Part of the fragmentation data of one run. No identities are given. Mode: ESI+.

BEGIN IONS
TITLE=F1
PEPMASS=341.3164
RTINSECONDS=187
59.062 27
152.060 14
228.092 4
229.045 4
281.170 4
301.140 100
323.220 7
323.257 7
341.313 43
END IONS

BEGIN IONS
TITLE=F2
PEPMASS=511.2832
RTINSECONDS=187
59.062 4
142.937 38
184.068 7
293.188 5
293.208 5
309.212 2
325.223 14
418.343 4
429.234 11
434.344 7
455.149 2
460.335 3
476.218 9
476.247 11
493.331 5
494.233 18
494.525 4
511.280 100
END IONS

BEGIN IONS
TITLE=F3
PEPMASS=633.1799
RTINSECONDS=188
498.151 13
555.156 7
556.152 3
560.134 4
571.183 23
571.210 4
615.169 9
615.190 4
616.177 100
633.183 63
END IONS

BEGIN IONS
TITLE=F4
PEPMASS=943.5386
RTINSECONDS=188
413.264 18
553.257 100
617.172 5
943.534 65
END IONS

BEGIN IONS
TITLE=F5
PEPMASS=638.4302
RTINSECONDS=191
59.062 15
525.175 1
578.293 1
582.251 5
582.292 1
621.306 7
638.430 100
END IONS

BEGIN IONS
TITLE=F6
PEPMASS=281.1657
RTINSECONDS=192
122.031 4
149.022 62
150.026 75
151.028 100
206.089 9
207.092 16
281.165 23
END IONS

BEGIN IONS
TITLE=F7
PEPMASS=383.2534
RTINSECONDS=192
301.145 6
323.228 100
324.233 4
341.242 5
383.255 85
END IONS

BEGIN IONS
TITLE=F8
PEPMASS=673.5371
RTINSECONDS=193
329.245 100
367.284 18
389.268 5
673.540 66
END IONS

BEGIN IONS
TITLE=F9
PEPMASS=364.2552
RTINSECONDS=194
254.253 4
255.258 12
323.225 100
327.290 7
328.298 4
329.296 73
341.234 5
347.307 45
364.255 4
END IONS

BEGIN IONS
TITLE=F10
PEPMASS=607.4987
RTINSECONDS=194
165.095 3
301.140 48
323.224 99
329.243 29
341.237 4
431.388 9
607.502 100
END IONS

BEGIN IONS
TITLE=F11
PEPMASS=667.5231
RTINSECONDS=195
309.210 13
323.225 12
383.247 3
607.498 11
667.521 100
END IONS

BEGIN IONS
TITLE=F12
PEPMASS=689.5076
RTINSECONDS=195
323.226 4
345.216 17
405.232 10
607.500 7
629.477 100
689.509 44
END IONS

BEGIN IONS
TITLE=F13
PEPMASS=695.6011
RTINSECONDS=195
350.307 5
351.308 100
580.544 15
695.599 52
END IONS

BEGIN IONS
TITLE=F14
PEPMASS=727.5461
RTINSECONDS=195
309.210 10
323.226 4
383.251 7
443.267 24
607.496 5
667.520 100
END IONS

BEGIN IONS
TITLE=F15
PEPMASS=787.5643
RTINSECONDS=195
184.076 3
309.209 13
383.235 5
401.254 4
443.265 100
475.291 4
635.487 9
653.506 3
667.519 13
727.540 42
769.492 3
END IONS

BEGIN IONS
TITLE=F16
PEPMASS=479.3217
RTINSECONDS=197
59.063 19
88.076 2
88.113 66
89.116 16
149.023 3
309.211 5
383.247 3
397.239 2
413.267 3
415.380 2
419.225 3
443.270 5
443.369 6
461.381 18
479.329 100
END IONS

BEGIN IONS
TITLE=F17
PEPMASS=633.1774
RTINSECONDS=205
498.155 9
555.152 3
571.176 12
615.160 5
616.179 100
633.182 51
END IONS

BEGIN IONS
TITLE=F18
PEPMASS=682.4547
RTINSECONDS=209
59.064 7
119.086 8
133.063 6
237.166 8
261.121 2
291.200 2
307.120 4
369.357 2
397.204 3
411.188 3
498.140 2
531.272 26
531.298 2
545.245 3
545.273 2
608.261 6
614.168 4
614.203 4
620.228 4
622.185 20
636.175 2
637.326 3
637.351 5
665.297 4
665.343 45
665.454 2
665.520 3
682.459 100
END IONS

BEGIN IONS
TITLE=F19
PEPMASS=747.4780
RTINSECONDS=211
177.092 4
184.075 4
276.096 9
294.109 4
400.148 5
438.200 11
456.204 4
488.187 4
506.193 36
544.238 5
562.254 37
600.298 5
616.202 6
618.319 100
674.383 44
730.443 23
747.476 84
END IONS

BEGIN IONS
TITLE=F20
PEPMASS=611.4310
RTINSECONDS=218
59.063 7
219.174 13
221.123 1
222.084 1
266.997 1
268.007 1
301.138 1
355.071 1
356.066 1
369.349 2
413.268 3
414.262 1
524.376 3
538.326 1
553.403 2
567.228 1
578.127 1
594.383 2
594.406 2
594.447 1
611.428 100
END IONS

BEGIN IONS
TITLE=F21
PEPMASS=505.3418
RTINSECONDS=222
59.063 18
71.089 1
88.110 1
89.060 3
104.996 2
113.137 1
115.080 2
115.089 7
133.086 3
149.025 3
150.023 4
150.030 1
167.037 1
187.146 3
199.121 5
392.288 11
423.344 5
423.372 1
443.195 2
496.852 3
496.880 15
497.371 3
505.340 100
END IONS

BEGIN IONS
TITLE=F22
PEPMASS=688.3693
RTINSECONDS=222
105.068 3
149.024 15
150.027 4
167.035 6
205.083 3
245.096 4
261.155 3
271.138 3
279.160 8
280.165 8
285.171 11
391.187 4
391.278 15
391.297 6
392.286 18
393.294 14
395.208 4
411.218 3
413.200 3
431.232 28
483.192 4
511.249 6
533.256 3
549.275 16
551.286 37
671.347 57
671.500 3
688.375 100
END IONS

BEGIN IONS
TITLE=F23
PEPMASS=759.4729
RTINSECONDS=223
184.069 6
217.156 8
219.174 32
220.096 2
266.988 7
306.105 4
346.184 2
369.183 3
468.215 6
481.311 2
482.261 4
484.282 4
500.281 3
519.253 5
524.274 35
541.260 2
616.171 3
630.281 2
630.315 5
686.394 7
697.193 3
699.177 2
701.165 2
715.214 6
741.446 3
742.449 9
742.491 6
759.472 100
END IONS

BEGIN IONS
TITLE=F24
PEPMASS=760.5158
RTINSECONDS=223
148.004 3
163.108 1
184.072 1
217.160 1
219.174 5
220.173 1
220.185 1
306.113 1
370.305 1
469.216 1
484.242 1
502.261 15
519.199 4
520.271 11
524.283 1
525.278 2
575.259 3
575.279 1
616.157 1
631.325 8
635.481 1
687.377 2
687.395 3
700.231 1
742.503 2
742.531 1
743.449 4
760.509 100
END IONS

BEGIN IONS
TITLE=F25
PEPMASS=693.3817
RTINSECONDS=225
59.062 4
301.143 4
302.141 5
303.147 2
413.269 7
414.270 13
415.271 14
632.165 1
633.184 1
676.340 1
693.382 100
END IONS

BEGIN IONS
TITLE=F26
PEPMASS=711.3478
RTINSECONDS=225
59.062 8
266.971 5
266.986 1
321.131 2
413.257 2
413.278 4
414.263 3
433.233 3
583.102 5
609.126 5
623.297 1
651.120 3
651.181 4
651.324 2
651.344 3
694.389 3
711.343 100
END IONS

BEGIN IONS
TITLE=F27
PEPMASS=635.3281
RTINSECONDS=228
149.027 1
163.111 1
219.177 2
223.045 1
241.199 1
271.203 1
279.120 1
297.124 1
357.152 1
361.098 3
370.356 1
417.156 1
467.141 6
498.172 1
500.152 1
523.200 10
523.239 1
562.156 1
573.178 2
573.203 1
575.165 1
579.263 17
591.246 1
617.180 1
618.183 10
618.439 2
633.310 1
635.329 100
END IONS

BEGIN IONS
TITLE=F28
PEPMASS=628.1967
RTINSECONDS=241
207.033 6
223.064 23
241.079 4
267.000 12
281.051 16
297.081 8
301.138 3
302.148 3
341.018 11
350.342 16
355.071 88
369.345 4
371.102 86
389.114 3
414.278 7
429.088 17
439.344 6
445.121 33
465.236 3
517.266 3
555.246 3
569.344 7
593.169 8
611.186 5
611.269 4
611.298 23
611.454 5
628.199 100
END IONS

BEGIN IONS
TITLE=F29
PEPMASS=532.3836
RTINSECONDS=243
69.073 2
71.085 3
85.100 2
97.100 2
119.083 3
129.053 4
135.118 2
177.163 2
199.172 2
237.225 3
289.286 5
297.248 3
307.304 4
325.308 10
333.314 3
353.308 9
370.334 16
395.318 2
398.196 2
403.213 2
446.322 5
472.292 3
473.263 3
497.385 2
515.332 6
515.352 5
515.378 4
532.386 100
END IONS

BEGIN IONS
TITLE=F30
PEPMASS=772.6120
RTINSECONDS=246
133.084 1
177.112 1
184.074 14
309.192 1
341.352 1
413.257 1
414.271 1
485.303 1
503.326 1
613.481 1
631.500 1
754.512 1
754.544 4
755.575 4
755.597 5
755.626 3
770.016 2
770.080 1
772.616 100
END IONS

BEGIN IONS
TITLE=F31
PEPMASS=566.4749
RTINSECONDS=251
88.113 28
161.133 1
369.353 45
479.377 3
548.406 2
566.477 100
END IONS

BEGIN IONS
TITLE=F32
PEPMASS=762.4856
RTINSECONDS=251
179.108 2
184.070 2
219.175 32
220.176 15
372.320 6
413.267 13
615.170 1
615.181 1
700.367 3
702.401 3
702.487 3
727.544 2
732.523 1
745.436 2
745.468 7
745.576 2
762.489 100
END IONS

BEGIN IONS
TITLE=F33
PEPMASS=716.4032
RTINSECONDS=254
119.085 13
285.171 4
431.230 13
497.205 4
539.280 3
563.287 11
565.303 31
614.185 25
699.379 81
716.404 100
END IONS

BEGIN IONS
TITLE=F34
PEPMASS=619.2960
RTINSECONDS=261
117.011 2
361.170 1
407.130 1
417.211 1
463.186 1
473.281 1
533.227 3
560.176 2
563.216 1
563.245 2
589.285 14
617.336 1
619.296 100
END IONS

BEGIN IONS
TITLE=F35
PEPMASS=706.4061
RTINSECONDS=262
88.112 13
184.075 3
299.164 1
301.141 2
302.146 2
315.159 2
316.189 3
369.354 2
413.259 3
427.278 3
427.303 2
428.270 1
428.285 4
617.178 1
618.362 2
644.147 5
644.433 1
646.219 2
660.122 3
660.161 2
671.401 2
671.497 2
678.160 3
688.533 1
689.420 2
689.502 2
689.556 3
706.405 100
END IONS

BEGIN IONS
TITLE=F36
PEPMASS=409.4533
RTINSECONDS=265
71.086 1
113.133 1
149.022 26
150.025 11
167.033 4
168.036 2
241.260 1
262.150 1
279.161 1
280.163 3
392.289 23
409.453 100
END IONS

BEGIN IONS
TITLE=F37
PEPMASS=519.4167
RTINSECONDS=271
59.062 7
59.072 1
87.056 1
128.948 1
129.053 3
129.101 6
153.056 1
177.050 2
189.013 1
239.235 1
301.143 1
347.285 3
361.315 1
385.283 4
385.306 3
413.270 19
417.340 4
436.233 1
437.202 2
443.353 3
459.327 3
461.342 1
461.361 4
477.387 2
501.354 8
501.393 1
519.414 100
END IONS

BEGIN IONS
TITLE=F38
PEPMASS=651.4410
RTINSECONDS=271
184.067 12
198.086 66
219.171 43
219.188 11
220.089 9
261.111 53
301.142 18
302.137 5
302.149 7
314.151 4
373.319 13
383.341 10
413.267 6
413.275 8
416.258 100
522.191 15
541.109 4
577.271 6
578.252 35
615.158 17
615.190 9
616.501 12
633.200 4
633.448 4
634.320 50
634.404 25
634.442 31
634.527 6
END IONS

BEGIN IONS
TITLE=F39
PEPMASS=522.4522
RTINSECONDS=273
88.112 28
132.137 4
165.090 4
184.071 5
399.365 3
427.350 3
427.367 3
445.367 45
487.380 100
505.391 7
522.450 51
END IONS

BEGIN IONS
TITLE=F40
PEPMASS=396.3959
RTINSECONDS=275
59.062 96
118.086 4
295.202 6
301.143 3
378.257 3
396.393 100
END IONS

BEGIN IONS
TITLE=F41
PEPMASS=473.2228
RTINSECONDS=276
147.020 12
147.116 4
165.030 5
210.991 4
229.002 5
305.034 6
361.097 14
417.159 100
473.222 48
END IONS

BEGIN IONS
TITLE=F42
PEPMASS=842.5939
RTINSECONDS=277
184.073 11
413.266 1
414.273 1
451.378 1
452.380 1
824.584 22
839.912 1
842.595 100
END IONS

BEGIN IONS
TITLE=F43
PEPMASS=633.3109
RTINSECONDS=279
219.172 3
223.050 4
279.157 3
335.179 4
353.191 2
498.152 10
521.193 4
555.152 2
556.160 3
557.169 5
560.141 3
571.180 15
577.250 19
592.425 4
615.153 7
616.184 60
633.316 100
END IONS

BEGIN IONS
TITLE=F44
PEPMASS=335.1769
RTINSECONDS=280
57.072 3
128.956 3
149.023 4
159.074 4
173.137 4
175.031 5
193.038 12
197.127 3
201.171 6
205.035 2
205.048 3
205.090 2
213.125 3
213.161 5
215.144 9
223.056 4
243.174 19
256.187 4
256.964 8
269.196 6
271.203 29
277.133 9
279.111 11
279.124 11
283.139 5
283.158 5
291.152 2
335.177 100
END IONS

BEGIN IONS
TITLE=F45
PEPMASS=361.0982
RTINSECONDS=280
55.059 1
57.072 1
91.057 5
105.029 1
117.010 1
143.084 2
147.020 2
159.079 6
163.070 2
163.081 2
164.074 3
165.032 4
187.023 2
205.044 2
215.145 10
223.051 20
229.002 10
249.064 5
256.940 3
279.114 5
279.133 2
301.150 4
302.143 1
305.037 19
305.062 1
325.234 3
344.293 1
361.096 100
END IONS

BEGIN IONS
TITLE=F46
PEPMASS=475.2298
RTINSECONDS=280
147.020 7
307.040 3
362.099 5
363.103 8
417.158 3
418.164 29
419.165 100
475.227 80
END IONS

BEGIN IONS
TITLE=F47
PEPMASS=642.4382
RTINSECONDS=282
119.085 4
385.288 4
487.344 3
505.351 8
511.196 3
512.199 8
513.197 10
568.262 4
569.264 11
624.318 4
625.324 100
625.407 21
642.439 17
END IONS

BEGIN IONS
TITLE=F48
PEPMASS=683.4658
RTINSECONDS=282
454.123 3
455.131 3
509.194 3
510.190 10
511.191 20
566.252 6
567.252 19
621.318 4
622.315 19
623.318 100
683.473 13
END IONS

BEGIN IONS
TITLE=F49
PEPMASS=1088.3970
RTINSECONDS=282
467.243 8
468.249 5
468.358 5
616.174 100
621.333 12
643.291 12
644.286 8
1088.407 21
END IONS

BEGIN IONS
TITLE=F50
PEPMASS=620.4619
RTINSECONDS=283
104.110 2
184.074 10
213.166 2
215.140 4
223.048 4
241.194 2
243.177 3
271.207 7
279.116 8
295.229 2
335.178 12
352.258 4
397.059 6
415.137 3
433.160 5
453.125 14
509.189 47
525.213 3
525.242 3
537.256 2
537.286 1
555.274 3
565.254 31
602.465 9
602.501 3
603.458 2
620.469 100
END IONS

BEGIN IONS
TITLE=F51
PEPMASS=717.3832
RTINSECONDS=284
97.076 51
184.072 38
616.176 19
621.308 3
622.281 2
622.304 5
639.318 3
717.385 100
END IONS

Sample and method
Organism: Mus musculus
Treatment: high-fat diet
Time: 24 weeks of age
Material: plasma
Strain: C57BL/6
Title: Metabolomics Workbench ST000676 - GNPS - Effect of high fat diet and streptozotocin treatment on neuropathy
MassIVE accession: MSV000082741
